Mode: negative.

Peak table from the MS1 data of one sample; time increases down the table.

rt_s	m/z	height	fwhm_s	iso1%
4	165.905	4.1e0	4	-
4	105.933	4.1e0	8	-
5	129.875	4.1e0	4	-
5	128.931	5.1e0	4	-
6	134.985	1.3e1	3	-
7	178.982	1.2e1	7	-
7	190.874	3.0e0	4	-
7	206.975	2.3e1	17	-
9	134.991	1.2e1	5	-
9	146.943	2.4e1	10	-
9	132.872	3.0e0	3	-
10	118.994	1.2e1	9	-
10	145.935	7.1e0	4	-
10	134.872	4.1e0	8	-
10	171.878	2.0e0	6	-
11	182.960	7.1e0	3	-
11	144.947	3.0e0	5	-
11	151.926	2.0e0	5	-
12	183.017	1.6e1	11	-
12	102.951	3.2e1	6	-
13	162.888	7.1e0	5	-
13	115.918	3.0e0	4	-
13	103.922	1.1e1	6	-
14	134.988	1.4e1	5	-
14	158.895	3.0e0	5	-
14	235.923	3.0e0	4	-
15	115.918	3.0e0	4	-
15	117.939	4.1e0	6	-
16	146.937	1.6e1	9	-
17	116.929	1.7e1	10	-
18	218.861	5.1e0	6	-
19	102.946	2.0e1	2	-
19	134.993	1.2e1	5	-
19	178.979	1.1e1	6	-
19	262.857	8.1e0	6	-
19	101.942	3.0e0	3	-
20	118.999	9.1e0	5	-
20	102.950	2.7e1	4	-
20	183.021	1.6e1	6	-
20	156.895	8.1e0	5	-
20	160.888	5.1e0	4	-
20	118.937	2.0e0	7	-
21	162.982	1.5e1	5	-
21	469.781	3.0e0	4	-
22	183.017	1.3e1	3	-
23	116.933	1.2e1	6	-
23	218.872	8.1e0	5	-
23	401.804	4.1e0	4	-
23	117.931	4.1e0	3	-
24	174.882	7.4e0	5	-
24	190.878	5.1e0	4	-
25	117.938	6.1e0	2	-
25	251.841	4.1e0	5	-
27	134.867	4.1e0	2	-
27	159.897	7.1e0	6	-
27	101.942	4.1e0	4	-
27	219.870	3.0e0	5	-
28	129.881	3.0e0	5	-
28	102.950	2.9e1	16	-
28	475.813	2.0e0	4	-
29	225.894	3.0e0	3	-
29	146.941	1.5e1	3	-
29	118.995	9.1e0	8	-
29	456.770	3.0e0	7	-
30	206.979	2.0e1	4	-
30	134.987	1.4e1	7	-
30	250.837	3.0e0	6	-
31	469.779	5.1e0	5	-
32	138.011	5.1e0	4	-
32	128.921	3.0e0	5	-
33	158.901	6.1e0	5	-
33	174.886	6.1e0	7	-
34	117.922	3.4e0	5	-
34	456.754	2.0e0	4	-
35	144.921	2.0e0	4	-
35	146.942	1.6e1	2	-
36	206.976	2.1e1	7	-
36	173.871	1.2e1	4	-
36	103.920	8.0e0	6	-
37	145.934	9.3e0	4	-
38	146.938	1.3e1	5	-
38	130.945	2.0e0	3	-
39	134.861	3.0e0	5	-
39	607.667	2.0e0	3	-
39	173.875	9.1e0	4	-
40	134.989	1.7e1	4	-
40	101.936	2.0e0	4	-
40	206.977	2.0e1	4	-
40	115.922	6.1e0	3	-
42	786.786	1.5e1	3	-
42	434.876	1.3e1	4	-
43	792.778	2.0e1	4	-
43	877.808	2.3e1	3	-
43	843.868	2.1e1	3	-
43	750.867	1.5e1	3	-
44	426.914	4.6e1	3	-
44	534.878	4.4e1	4	-
44	137.012	3.8e1	4	-
44	231.916	1.5e1	4	-
44	183.018	1.2e1	3	-
